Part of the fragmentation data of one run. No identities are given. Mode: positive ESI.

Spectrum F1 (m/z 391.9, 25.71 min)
No.	m/z	rel. int.
1	278.6	1000
2	148.9	824
3	260.4	394
4	166.6	341
5	259.5	99
6	180.7	59
7	112.5	55
8	279.7	20
9	162.7	19
10	150.0	13
11	258.5	12
12	277.0	11

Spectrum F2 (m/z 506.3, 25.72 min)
No.	m/z	rel. int.
1	419.2	1000
2	506.1	982
3	487.9	905
4	394.6	775
5	449.9	673
6	440.8	542
7	210.8	535
8	376.5	478
9	349.7	435
10	364.8	418
11	482.6	416
12	475.8	292
13	266.9	259
14	441.5	259
15	464.4	253
16	390.8	243
17	291.1	227
18	268.4	213
19	463.1	208
20	382.2	202
21	502.0	198
22	435.4	194

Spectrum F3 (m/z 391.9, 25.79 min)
No.	m/z	rel. int.
1	278.6	1000
2	148.9	869
3	166.7	399
4	260.4	387
5	259.4	62
6	162.9	33
7	112.7	30
8	180.6	29
9	277.6	27
10	257.9	22
11	111.8	18
12	279.7	18
13	166.0	16
14	255.4	11
15	256.5	10

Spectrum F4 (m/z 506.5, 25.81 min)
No.	m/z	rel. int.
1	390.7	1000
2	206.1	810
3	214.9	700
4	279.7	655
5	427.9	650
6	489.4	517
7	424.9	462
8	311.9	354
9	376.7	353
10	297.2	330
11	399.5	301
12	245.4	261
13	471.1	241
14	488.3	228
15	440.3	228
16	411.7	198
17	334.7	170
18	383.7	152
19	394.4	134
20	380.1	108
21	492.3	103
22	362.7	93

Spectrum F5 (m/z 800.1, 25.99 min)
No.	m/z	rel. int.
1	712.9	1000
2	709.9	901
3	689.8	899
4	657.5	285
5	782.6	190

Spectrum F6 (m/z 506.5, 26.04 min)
No.	m/z	rel. int.
1	394.5	1000
2	490.6	903
3	340.2	519
4	369.5	406
5	425.5	403
6	475.2	396
7	458.7	382
8	483.6	336
9	506.4	322
10	305.0	298
11	423.3	286
12	390.8	284
13	246.6	253
14	478.3	250
15	492.9	241
16	406.4	236
17	443.0	228
18	414.2	226
19	348.8	223
20	355.0	220
21	255.9	213
22	497.0	211

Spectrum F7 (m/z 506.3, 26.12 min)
No.	m/z	rel. int.
1	380.7	1000
2	368.9	554
3	370.0	502
4	453.0	312
5	356.5	296
6	390.7	290
7	376.6	255
8	492.6	239
9	367.0	223
10	439.3	178
11	312.6	175
12	478.0	166
13	496.7	166
14	425.0	143
15	487.9	142
16	491.6	138
17	393.4	134
18	374.1	121
19	447.2	119
20	362.5	108
21	367.7	104
22	352.2	100

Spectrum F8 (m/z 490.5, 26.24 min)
No.	m/z	rel. int.
1	378.8	1000
2	266.7	842
3	410.0	529
4	378.2	509
5	298.3	252
6	434.7	212
7	426.0	162
8	408.9	139
9	418.2	135
10	395.7	126
11	376.6	111
12	473.0	105
13	280.5	105
14	447.0	104
15	490.7	102
16	426.8	92
17	459.5	82
18	442.4	79
19	425.3	75
20	444.5	71
21	319.4	69
22	448.3	68

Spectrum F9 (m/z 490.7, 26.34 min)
No.	m/z	rel. int.
1	378.7	1000
2	266.6	442
3	410.2	173
4	409.3	148
5	445.8	97
6	426.0	91
7	426.8	89
8	305.4	81
9	298.1	65
10	394.8	56
11	377.6	48
12	364.6	46
13	395.5	42
14	473.0	41
15	284.7	40
16	248.4	35
17	230.6	34
18	238.5	33
19	490.5	31
20	491.1	29
21	220.6	28
22	280.6	27

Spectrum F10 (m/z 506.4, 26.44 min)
No.	m/z	rel. int.
1	449.2	1000
2	393.0	991
3	367.9	920
4	254.0	823
5	351.9	793
6	506.2	773
7	309.9	728
8	394.4	707
9	375.0	571
10	390.6	553
11	450.3	526
12	460.1	488
13	382.6	486
14	381.0	461
15	311.3	419
16	498.1	364
17	240.4	324
18	483.9	264
19	424.6	255
20	452.5	251
21	417.4	244
22	198.7	221

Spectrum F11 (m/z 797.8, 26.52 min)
No.	m/z	rel. int.
1	559.6	1000
2	755.9	474
3	716.7	422
4	798.0	389
5	767.8	354
6	610.7	338
7	662.8	322
8	776.8	310
9	724.1	236
10	278.3	165
11	658.7	136
12	787.9	99
13	730.3	98
14	686.3	53
15	585.0	51

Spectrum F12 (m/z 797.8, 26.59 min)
No.	m/z	rel. int.
1	615.6	1000
2	797.7	584
3	560.0	516
4	752.0	429
5	760.8	340
6	462.6	254
7	702.8	222
8	639.8	214
9	390.8	198
10	761.8	197
11	520.8	196
12	778.3	56

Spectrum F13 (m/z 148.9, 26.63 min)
No.	m/z	rel. int.
1	148.8	1000
2	116.5	758
3	134.4	210
4	129.8	76
5	115.4	62
6	84.8	33
7	129.1	29
8	102.6	29
9	132.8	28
10	132.0	23
11	101.8	21
12	106.9	21
13	72.8	19
14	131.0	19

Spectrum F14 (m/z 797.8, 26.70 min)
No.	m/z	rel. int.
1	797.6	1000
2	551.5	665
3	767.6	649
4	685.9	374
5	644.9	319
6	762.4	222
7	466.5	198
8	633.5	189
9	681.6	164
10	769.0	96
11	685.0	22

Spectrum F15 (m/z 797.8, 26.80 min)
No.	m/z	rel. int.
1	732.1	1000
2	702.0	888
3	797.9	675
4	602.4	256
5	651.1	161

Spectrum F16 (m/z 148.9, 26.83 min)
No.	m/z	rel. int.
1	148.8	1000
2	116.5	795
3	134.3	435
4	120.5	42
5	130.2	28
6	72.9	28
7	102.7	23
8	110.7	12

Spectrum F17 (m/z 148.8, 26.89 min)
No.	m/z	rel. int.
1	148.8	1000
2	116.6	770
3	134.4	408
4	72.9	82
5	130.3	59
6	133.0	53
7	133.6	34
8	120.4	27
9	101.8	15

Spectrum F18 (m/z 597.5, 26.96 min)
No.	m/z	rel. int.
1	541.3	1000
2	417.7	966
3	485.0	441
4	361.5	352
5	578.9	272
6	305.5	235
7	498.3	231
8	354.8	209
9	354.1	150
10	298.7	136
11	390.9	130
12	306.2	126
13	386.3	119
14	466.8	103
15	242.2	99
16	597.3	96
17	362.2	89
18	249.3	78
19	409.8	64
20	278.6	61
21	499.3	57
22	355.9	53

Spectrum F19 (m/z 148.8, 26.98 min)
No.	m/z	rel. int.
1	148.8	1000
2	116.5	921
3	134.4	112
4	129.8	88
5	101.3	27
6	72.8	26
7	92.7	20
8	120.7	16
9	130.6	11

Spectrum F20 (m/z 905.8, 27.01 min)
No.	m/z	rel. int.
1	428.8	1000
2	354.8	337
3	357.8	240
4	358.6	211
5	372.4	132
6	325.0	89
7	298.3	84
8	905.6	67
9	502.7	63
10	284.5	55
11	546.6	50
12	386.3	49
13	342.2	47
14	886.7	47
15	356.2	45
16	294.4	35
17	460.3	34
18	282.5	31
19	889.0	29
20	400.7	29
21	268.9	25
22	389.5	24

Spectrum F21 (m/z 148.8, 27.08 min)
No.	m/z	rel. int.
1	148.8	1000
2	116.5	959
3	134.6	175
4	73.0	30
5	98.4	16
6	129.7	14

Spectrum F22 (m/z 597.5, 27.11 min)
No.	m/z	rel. int.
1	541.2	1000
2	417.7	564
3	361.6	466
4	578.9	286
5	498.2	254
6	485.1	254
7	354.7	214
8	305.6	209
9	298.7	208
10	597.1	192
11	466.7	187
12	354.0	171
13	249.6	106
14	410.3	88
15	579.9	69
16	371.8	69
17	402.0	67
18	467.7	62
19	595.9	60
20	386.5	57
21	242.7	56
22	484.1	50

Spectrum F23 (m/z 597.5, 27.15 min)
No.	m/z	rel. int.
1	541.2	1000
2	484.9	580
3	361.3	450
4	305.6	441
5	417.4	293
6	354.5	231
7	418.1	221
8	498.3	209
9	578.8	199
10	249.6	198
11	579.9	167
12	485.5	151
13	466.7	146
14	242.4	143
15	597.1	142
16	298.3	136
17	480.5	107
18	362.1	83
19	410.5	78
20	193.5	75
21	483.6	72
22	467.7	63

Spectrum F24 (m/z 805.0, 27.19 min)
No.	m/z	rel. int.
1	412.9	1000
2	414.0	981
3	805.1	156
4	593.9	37
5	567.6	27
6	469.2	24
7	786.3	23
8	484.6	14
9	608.5	14
10	749.0	13
11	771.7	13

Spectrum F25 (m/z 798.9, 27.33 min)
No.	m/z	rel. int.
1	589.5	1000
2	669.0	735
3	780.0	727
4	799.2	619
5	670.0	425
6	617.7	358
7	763.3	311
8	767.0	257
9	784.7	245
10	638.1	234
11	718.2	58

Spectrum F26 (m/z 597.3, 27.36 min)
No.	m/z	rel. int.
1	541.0	1000
2	578.9	609
3	361.6	589
4	305.5	540
5	541.7	472
6	417.2	466
7	354.4	428
8	485.0	366
9	466.7	340
10	417.9	327
11	410.3	291
12	298.5	211
13	497.8	204
14	579.9	191
15	597.0	168
16	467.9	124
17	249.7	123
18	498.6	122
19	483.7	118
20	386.3	114
21	372.2	110
22	411.1	104

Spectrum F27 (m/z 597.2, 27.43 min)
No.	m/z	rel. int.
1	541.1	1000
2	417.5	582
3	361.5	487
4	484.7	336
5	354.5	287
6	579.0	274
7	305.6	228
8	466.7	226
9	498.4	214
10	249.4	203
11	298.5	189
12	409.6	122
13	597.0	104
14	448.4	103
15	372.1	77
16	480.5	74
17	386.6	60
18	579.9	56
19	402.0	50
20	278.5	47
21	385.9	46
22	497.7	44

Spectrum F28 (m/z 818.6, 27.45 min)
No.	m/z	rel. int.
1	427.9	1000
2	622.9	897
3	772.4	738
4	534.2	709
5	464.0	619
6	785.8	553
7	804.2	536
8	506.3	532
9	755.1	457
10	663.8	389
11	799.9	360
12	681.9	153

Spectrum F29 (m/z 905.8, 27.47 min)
No.	m/z	rel. int.
1	428.7	1000
2	354.8	417
3	358.4	373
4	372.4	149
5	298.4	109
6	904.1	105
7	325.0	96
8	357.8	94
9	340.7	82
10	356.8	61
11	280.9	57
12	502.6	55
13	355.9	51
14	386.3	46
15	284.6	46
16	342.2	39
17	460.6	34
18	401.0	32
19	294.7	22
20	293.9	21
21	723.3	21
22	344.3	19

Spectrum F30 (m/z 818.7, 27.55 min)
No.	m/z	rel. int.
1	818.3	1000
2	687.5	350
3	458.0	236
4	660.7	214
5	685.0	156
6	354.8	147
7	774.2	127
8	803.0	120
9	788.3	119
10	427.8	103
11	819.0	92
12	593.5	87
13	488.9	80
14	743.2	66
15	686.0	46
16	804.0	44

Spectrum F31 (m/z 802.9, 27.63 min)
No.	m/z	rel. int.
1	803.1	1000
2	785.0	342
3	757.1	259
4	660.5	245
5	607.0	139
6	790.0	121
7	768.0	113
8	729.3	99

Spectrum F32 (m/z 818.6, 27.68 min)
No.	m/z	rel. int.
1	780.3	1000
2	818.2	817
3	316.0	562
4	816.7	529
5	637.6	304
6	684.1	270
7	705.5	262
8	691.7	246
9	808.9	235
10	623.1	222
11	754.4	198
12	442.8	176
13	703.0	172
14	428.0	164
15	799.3	94
16	634.4	81
17	628.5	69
18	540.3	55
19	622.2	39
20	786.4	37

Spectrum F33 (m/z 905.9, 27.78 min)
No.	m/z	rel. int.
1	428.7	1000
2	354.8	427
3	358.4	368
4	298.4	146
5	325.0	114
6	372.4	99
7	342.2	80
8	357.8	78
9	460.4	71
10	386.4	51
11	904.3	44
12	459.7	44
13	340.8	42
14	502.6	42
15	284.6	41
16	389.7	40
17	371.0	39
18	344.7	39
19	356.4	32
20	294.5	28
21	297.5	23
22	295.5	21

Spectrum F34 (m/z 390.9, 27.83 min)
No.	m/z	rel. int.
1	148.9	1000
2	278.7	827
3	166.6	619
4	260.4	234
5	180.7	64
6	162.9	58
7	277.9	53
8	112.5	42
9	259.5	25

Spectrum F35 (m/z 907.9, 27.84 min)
No.	m/z	rel. int.
1	429.7	1000
2	428.7	976
3	354.8	355
4	358.6	271
5	355.8	220
6	430.7	207
7	359.5	195
8	298.5	153
9	372.7	149
10	357.9	141
11	460.5	125
12	889.7	115
13	266.8	96
14	356.8	92
15	325.1	81
16	284.7	79
17	342.1	74
18	371.9	60
19	370.6	54
20	446.3	52
21	905.8	47
22	386.5	46

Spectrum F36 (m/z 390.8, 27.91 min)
No.	m/z	rel. int.
1	148.9	1000
2	278.6	716
3	166.7	587
4	260.4	168
5	277.9	50
6	259.4	45
7	162.8	44
8	112.5	35
9	166.0	33
10	149.7	31
11	180.6	28

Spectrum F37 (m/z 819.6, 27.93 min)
No.	m/z	rel. int.
1	617.1	1000
2	791.2	214

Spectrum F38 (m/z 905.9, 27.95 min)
No.	m/z	rel. int.
1	428.7	1000
2	358.4	443
3	354.8	407
4	298.5	74
5	372.4	64
6	340.8	62
7	284.5	60
8	342.3	51
9	502.8	49
10	325.0	43
11	904.4	41
12	414.7	38
13	428.1	35
14	280.7	32
15	460.4	32
16	459.8	32
17	386.0	31
18	294.8	31
19	266.8	26
20	344.5	26
21	356.2	25
22	312.6	24

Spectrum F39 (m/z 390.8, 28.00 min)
No.	m/z	rel. int.
1	148.8	1000
2	278.6	825
3	166.6	508
4	260.4	176
5	180.7	44
6	259.2	32
7	112.6	29
8	162.9	25

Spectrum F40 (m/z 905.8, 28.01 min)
No.	m/z	rel. int.
1	428.7	1000
2	358.4	338
3	354.7	284
4	298.3	100
5	372.5	92
6	324.9	86
7	386.2	77
8	357.5	46
9	502.4	46
10	340.8	46
11	280.9	44
12	342.2	43
13	460.4	43
14	356.4	26
15	428.1	25
16	284.6	23
17	312.5	23
18	575.8	18
19	268.8	17
20	282.6	16
21	344.6	14
22	534.6	13

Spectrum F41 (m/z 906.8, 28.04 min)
No.	m/z	rel. int.
1	428.7	1000
2	354.8	365
3	358.5	206
4	372.4	124
5	429.7	111
6	298.6	75
7	357.8	71
8	359.5	68
9	355.9	67
10	460.4	65
11	502.6	52
12	386.7	50
13	324.8	48
14	386.1	48
15	340.8	45
16	280.8	45
17	284.7	41
18	650.2	28
19	266.9	27
20	312.6	27
21	503.7	26
22	297.9	25

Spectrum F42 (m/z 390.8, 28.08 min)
No.	m/z	rel. int.
1	148.9	1000
2	278.7	777
3	166.6	586
4	260.4	205
5	162.9	56
6	112.6	47
7	148.2	26
8	277.6	24
9	180.6	20
10	258.1	12
11	259.3	10

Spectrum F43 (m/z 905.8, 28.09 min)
No.	m/z	rel. int.
1	428.7	1000
2	354.7	339
3	358.3	325
4	325.0	112
5	298.5	101
6	372.5	91
7	502.6	73
8	356.5	67
9	312.4	65
10	904.2	61
11	340.8	48
12	284.5	47
13	342.4	44
14	280.9	38
15	460.3	32
16	266.8	30
17	371.1	24
18	294.6	23
19	386.4	18
20	880.6	15
21	706.1	13
22	433.5	13

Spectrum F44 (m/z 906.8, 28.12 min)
No.	m/z	rel. int.
1	428.7	1000
2	354.8	268
3	358.3	223
4	429.7	105
5	298.3	87
6	372.4	87
7	460.4	55
8	502.6	52
9	324.8	48
10	355.8	32
11	340.8	30
12	357.5	28
13	280.9	26
14	386.4	20
15	359.3	16
16	385.2	16
17	446.3	14
18	427.7	14
19	264.6	13
20	266.8	12
21	368.8	12
22	373.5	12

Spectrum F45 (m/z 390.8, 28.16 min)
No.	m/z	rel. int.
1	148.8	1000
2	278.6	846
3	166.7	521
4	260.3	203
5	180.6	60
6	112.6	34
7	162.9	24
8	165.9	23
9	277.7	17
10	259.3	13

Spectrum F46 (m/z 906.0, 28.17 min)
No.	m/z	rel. int.
1	428.7	1000
2	358.3	403
3	354.7	331
4	372.5	118
5	298.4	89
6	340.7	83
7	502.7	81
8	460.3	75
9	386.2	75
10	284.6	64
11	428.1	59
12	324.8	58
13	356.8	58
14	342.1	44
15	280.8	26
16	871.0	26
17	355.7	21
18	294.5	21
19	266.8	18
20	265.1	16
21	311.7	16
22	414.7	16

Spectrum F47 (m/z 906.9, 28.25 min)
No.	m/z	rel. int.
1	428.7	1000
2	358.4	313
3	354.8	211
4	429.7	114
5	298.6	92
6	359.3	58
7	372.3	51
8	502.6	43
9	888.5	40
10	357.6	38
11	284.6	36
12	340.7	35
13	325.1	32
14	386.5	28
15	907.2	26
16	326.0	23
17	312.6	23
18	427.8	21
19	342.4	21
20	356.7	21
21	710.8	21
22	355.9	20

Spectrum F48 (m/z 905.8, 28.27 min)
No.	m/z	rel. int.
1	428.7	1000
2	358.4	704
3	354.7	359
4	372.6	117
5	325.0	107
6	280.8	101
7	294.8	84
8	342.3	83
9	340.9	80
10	460.6	61
11	298.3	51
12	386.4	51
13	296.7	45
14	356.7	45
15	371.7	40
16	906.1	34
17	710.6	33
18	904.1	33
19	414.6	30
20	459.6	29
21	515.7	23
22	889.7	21

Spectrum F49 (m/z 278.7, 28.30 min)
No.	m/z	rel. int.
1	166.7	1000
2	204.6	584
3	148.9	344
4	278.7	226
5	262.3	219
6	259.6	154
7	260.6	138
8	166.0	131
9	222.8	115
10	236.6	109
11	229.0	29
12	249.0	26

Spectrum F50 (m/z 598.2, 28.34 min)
No.	m/z	rel. int.
1	541.4	1000
2	410.8	254
3	485.3	231
4	542.1	191
5	355.2	184
6	579.0	149
7	418.3	137
8	354.5	120
9	361.9	112
10	242.6	100
11	298.7	98
12	466.7	92
13	306.0	91
14	580.2	74
15	486.0	73
16	402.2	68
17	598.2	37
18	467.7	35
19	346.1	34
20	390.9	31
21	353.7	30
22	411.6	30

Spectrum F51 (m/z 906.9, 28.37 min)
No.	m/z	rel. int.
1	428.7	1000
2	354.8	326
3	358.4	245
4	429.8	140
5	298.4	88
6	340.7	59
7	502.6	49
8	325.1	37
9	355.8	37
10	576.5	32
11	359.5	32
12	888.6	28
13	342.6	27
14	905.3	26
15	280.8	24
16	357.3	22
17	284.7	22
18	716.3	17
19	368.7	17
20	460.5	15
21	650.7	15
22	342.0	14

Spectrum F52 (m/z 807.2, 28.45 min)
No.	m/z	rel. int.
1	749.1	1000
2	628.6	709
3	757.7	692
4	778.5	572
5	415.9	449
6	415.0	326
7	500.4	319
8	413.7	313
9	355.0	275
10	661.7	265
11	696.4	197
12	361.0	192
13	358.3	173
14	526.3	172
15	776.0	156
16	787.3	153
17	644.1	143
18	727.2	82
19	412.8	78
20	582.7	41

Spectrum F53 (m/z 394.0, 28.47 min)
No.	m/z	rel. int.
1	280.7	1000
2	279.7	558
3	149.9	520
4	150.8	335
5	148.9	293
6	167.6	214
7	261.6	170
8	168.6	146
9	166.7	144
10	278.9	140
11	392.4	136
12	262.5	111
13	349.8	109
14	352.7	86
15	259.5	70
16	298.5	70
17	377.6	67
18	394.3	57
19	260.7	50
20	379.1	44
21	376.4	39
22	113.3	37

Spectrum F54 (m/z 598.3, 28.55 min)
No.	m/z	rel. int.
1	541.5	1000
2	485.6	228
3	354.6	219
4	580.0	162
5	410.4	152
6	542.2	125
7	411.2	115
8	355.4	96
9	578.9	89
10	242.8	88
11	298.7	86
12	484.6	84
13	361.9	66
14	418.2	58
15	466.6	56
16	598.3	54
17	580.9	52
18	299.4	51
19	467.7	49
20	356.6	34
21	595.0	34
22	402.4	31

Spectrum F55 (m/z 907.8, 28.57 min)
No.	m/z	rel. int.
1	428.7	1000
2	429.7	635
3	358.3	348
4	354.8	277
5	359.3	268
6	355.8	213
7	325.0	104
8	430.8	96
9	502.7	84
10	341.9	79
11	298.5	79
12	905.9	77
13	888.9	74
14	889.7	70
15	280.8	60
16	340.8	56
17	372.0	50
18	281.7	40
19	360.1	39
20	266.7	35
21	284.6	34
22	299.4	31

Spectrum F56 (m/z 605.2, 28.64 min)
No.	m/z	rel. int.
1	549.0	1000
2	493.0	464
3	594.9	328
4	605.1	219
5	410.0	159
6	418.1	146
7	362.3	54
8	437.0	36
9	306.4	34
10	493.6	32
11	425.6	30
12	482.8	28
13	353.9	20
14	415.6	17
15	278.4	14
16	484.0	13
17	298.2	12
18	371.8	12
19	558.7	11

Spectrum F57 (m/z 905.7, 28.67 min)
No.	m/z	rel. int.
1	428.7	1000
2	358.3	401
3	354.8	272
4	325.1	105
5	298.4	103
6	502.8	76
7	340.8	61
8	280.8	55
9	284.5	52
10	342.4	42
11	356.9	27
12	873.4	20
13	266.9	19
14	709.8	18
15	344.6	18
16	414.6	18
17	294.5	18
18	264.7	17
19	386.3	15
20	482.8	14
21	324.3	13
22	416.1	13

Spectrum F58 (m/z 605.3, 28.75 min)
No.	m/z	rel. int.
1	549.2	1000
2	493.1	443
3	594.9	219
4	605.0	146
5	409.9	96
6	418.6	91
7	425.7	67
8	436.9	42
9	596.1	39
10	354.1	31
11	362.9	31
12	482.7	26
13	278.7	25
14	410.6	20
15	306.0	17
16	417.9	14
17	416.9	14
18	413.7	13

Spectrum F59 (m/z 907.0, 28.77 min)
No.	m/z	rel. int.
1	428.7	1000
2	354.8	302
3	358.4	301
4	429.8	169
5	502.7	71
6	340.7	67
7	888.6	65
8	324.9	58
9	281.0	48
10	298.5	47
11	355.8	43
12	650.5	37
13	428.0	36
14	359.5	36
15	284.7	33
16	357.4	30
17	354.1	28
18	344.3	25
19	282.1	21
20	368.7	19
21	372.6	19
22	297.8	18

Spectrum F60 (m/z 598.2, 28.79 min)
No.	m/z	rel. int.
1	541.4	1000
2	485.4	270
3	542.1	264
4	411.2	249
5	354.7	204
6	579.0	164
7	298.7	142
8	486.1	99
9	579.9	99
10	410.1	96
11	242.7	76
12	466.8	54
13	361.6	47
14	402.3	46
15	484.4	44
16	362.4	43
17	418.7	37
18	355.6	37
19	467.8	30
20	417.7	30
21	297.9	29
22	580.9	29

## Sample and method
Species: Pseudomonas aeruginosa
MS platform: LCQ Advantage
Preparation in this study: Culture extracts fractionated into seven fractions (A-G), each run in triplicate; LC-MS/MS on an LCQ Advantage ion trap.
Treatment: untreated
Strain: PA14
Title: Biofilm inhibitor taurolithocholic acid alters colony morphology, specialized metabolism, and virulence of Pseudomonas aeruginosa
